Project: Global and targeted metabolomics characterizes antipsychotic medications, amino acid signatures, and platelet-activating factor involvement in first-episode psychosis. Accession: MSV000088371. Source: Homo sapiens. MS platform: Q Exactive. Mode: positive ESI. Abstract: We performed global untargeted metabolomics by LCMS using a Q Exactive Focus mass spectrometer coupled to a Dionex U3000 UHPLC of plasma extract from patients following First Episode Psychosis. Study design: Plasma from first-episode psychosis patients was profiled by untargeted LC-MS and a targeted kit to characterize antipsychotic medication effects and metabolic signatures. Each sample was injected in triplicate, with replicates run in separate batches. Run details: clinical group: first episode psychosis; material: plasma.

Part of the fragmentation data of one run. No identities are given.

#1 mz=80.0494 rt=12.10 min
mz | Abundance
51.0231 | 5
51.9144 | 5
53.0026 | 100
55.0181 | 11
56.9651 | 7
63.9978 | 6
80.0493 | 49

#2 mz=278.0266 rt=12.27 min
mz | Abundance
56.9651 | 100
88.9678 | 3
91.9239 | 4
130.0558 | 3
169.8698 | 3
188.9855 | 3
231.9948 | 42
236.0717 | 6
250.0051 | 45
255.0106 | 6

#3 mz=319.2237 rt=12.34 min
mz | Abundance
53.9381 | 3
56.9651 | 45
201.0749 | 4
250.0055 | 9
255.0132 | 5
272.0660 | 4
272.7356 | 4
273.0166 | 4
304.3605 | 4
319.2242 | 100

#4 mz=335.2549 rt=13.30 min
mz | Abundance
55.0545 | 6
82.0655 | 5
83.0857 | 6
91.9228 | 6
109.1010 | 5
120.1095 | 5
123.1167 | 8
184.0733 | 11
335.2554 | 100

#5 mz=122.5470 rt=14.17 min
mz | Abundance
55.0638 | 3
56.9651 | 100
79.0176 | 4
88.0234 | 4
95.0490 | 14

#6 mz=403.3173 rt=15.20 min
mz | Abundance
55.9054 | 6
62.0885 | 5
85.9006 | 7
91.9248 | 16
128.8802 | 9
302.3272 | 9
390.3776 | 8
403.3172 | 100

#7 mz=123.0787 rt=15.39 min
mz | Abundance
54.0340 | 4
56.0498 | 3
56.9652 | 10
81.0446 | 3
82.0525 | 100
83.0603 | 6
91.9229 | 5
100.9826 | 3
107.0606 | 3
